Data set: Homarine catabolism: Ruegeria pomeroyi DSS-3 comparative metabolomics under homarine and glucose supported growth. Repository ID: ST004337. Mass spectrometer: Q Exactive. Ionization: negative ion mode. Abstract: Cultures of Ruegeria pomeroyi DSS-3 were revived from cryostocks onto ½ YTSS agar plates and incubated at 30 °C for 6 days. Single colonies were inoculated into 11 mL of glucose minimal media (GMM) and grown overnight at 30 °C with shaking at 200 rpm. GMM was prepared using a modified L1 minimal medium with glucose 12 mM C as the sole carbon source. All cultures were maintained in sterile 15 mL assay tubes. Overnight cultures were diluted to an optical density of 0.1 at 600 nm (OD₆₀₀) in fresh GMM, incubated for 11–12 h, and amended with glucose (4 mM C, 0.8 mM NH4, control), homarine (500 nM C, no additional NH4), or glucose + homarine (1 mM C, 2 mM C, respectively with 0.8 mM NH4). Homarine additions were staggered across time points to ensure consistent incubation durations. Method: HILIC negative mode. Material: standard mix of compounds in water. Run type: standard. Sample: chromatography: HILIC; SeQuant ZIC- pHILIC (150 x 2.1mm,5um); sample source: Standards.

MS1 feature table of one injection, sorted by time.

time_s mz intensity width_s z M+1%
1398 130.050 4.8e4 13 - -
1398 328.925 3.9e4 6 - -
1399 76.990 2.3e5 56 - -
1399 150.958 4.5e4 17 - -
1401 100.984 1.6e5 138 - -
1401 238.948 6.1e4 36 - -
1401 201.041 5.2e4 13 - -
1401 123.916 4.5e4 36 - -
1401 145.040 4.4e4 8 - -
1401 108.008 4.2e4 10 - -
1402 108.038 1.3e5 57 - -
1402 196.062 8.5e4 15 - -
1402 243.100 6.4e4 7 - -
1402 119.043 6.1e4 7 - -
1402 126.066 6.1e4 13 - -
1402 153.077 5.4e4 6 - -
1402 210.052 5.2e4 10 - -
1402 247.083 4.4e4 7 - -
1402 155.035 4.2e4 6 - -
1403 107.043 4.3e5 86 - -
1403 171.067 3.6e5 73 - -
1403 119.048 6.0e4 20 - -
1403 255.100 5.8e4 6 - -
1403 152.034 5.4e4 13 - -
1404 164.065 1.1e5 15 - -
1404 174.078 1.0e5 48 - -
1404 183.067 1.0e5 22 - -
1404 169.051 8.8e4 15 - -
1404 157.011 6.8e4 32 - -
1404 153.049 6.4e4 18 - -
1404 190.081 4.3e4 14 - -
1405 172.062 1.8e5 73 - -
1406 96.976 1.8e5 114 - -
1406 156.907 1.6e5 34 - -
1406 116.927 1.4e5 31 - -
1406 109.003 1.4e5 10 - -
1406 156.056 1.3e5 9 - -
1406 172.976 1.2e5 102 - -
1406 178.073 9.6e4 7 - -
1406 143.035 8.2e4 22 - -
1406 88.039 6.6e4 15 - -
1406 114.038 6.4e4 8 - -
1406 129.055 6.1e4 42 - -
1406 228.070 5.9e4 11 - -
1406 215.068 5.7e4 17 - -
1406 80.024 5.4e4 12 - -
1407 147.067 3.3e5 98 - -
1407 186.078 1.9e5 23 - -
1407 61.115 1.5e5 6 - -
1407 190.974 1.1e5 63 - -
1407 230.104 7.8e4 19 - -
1407 122.071 7.4e4 15 - -
1407 206.057 6.8e4 14 - -
1407 258.100 6.2e4 11 - -
1407 108.032 6.1e4 6 - -
1407 179.046 5.8e4 7 - -
1407 200.094 5.5e4 6 - -
1407 199.073 4.4e4 7 - -
1408 127.050 4.4e5 15 - -
1408 184.062 1.2e5 62 - -
1408 158.071 8.8e4 16 - -
1408 68.994 8.5e4 34 - -
1408 106.016 8.1e4 19 - -
1408 192.088 6.0e4 15 - -
1408 61.017 3.8e5 8 - -
1408 108.055 2.1e5 23 - -
1408 173.082 1.6e5 32 - -
1408 169.025 8.5e4 10 - -
1408 175.025 8.1e4 11 - -
1408 210.078 7.9e4 23 - -
1408 219.052 5.6e4 13 - -
1408 82.960 5.1e4 18 - -
1409 61.009 1.0e5 23 - -
1409 176.065 9.5e4 10 - -
1410 163.070 7.4e4 12 - -
1410 167.065 6.9e4 13 - -
1410 118.008 6.6e4 59 - -
1410 170.046 6.0e4 9 - -
1410 328.925 5.0e4 9 - -
1410 139.033 4.9e4 8 - -
1411 133.984 9.8e4 113 - -
1411 134.960 7.7e4 49 - -
1411 137.071 6.1e4 27 - -
1412 121.028 1.4e5 13 - -
1412 226.073 1.1e5 53 - -
1412 61.004 6.9e4 17 - -
1412 195.088 5.6e4 20 - -
1413 72.008 3.7e5 17 - -
1413 61.001 3.2e5 15 - -
1413 96.968 2.1e5 84 - -
1413 148.062 8.1e4 25 - -
1413 229.073 8.1e4 16 - -
1414 157.051 3.8e5 86 - -
1414 214.080 1.2e5 29 - -
1414 216.052 6.9e4 30 - -
1414 180.957 6.6e4 12 - -
1414 166.053 5.1e4 15 - -
1415 198.078 1.3e5 36 - -
1415 146.054 1.2e5 44 - -
1415 234.099 9.8e4 38 - -
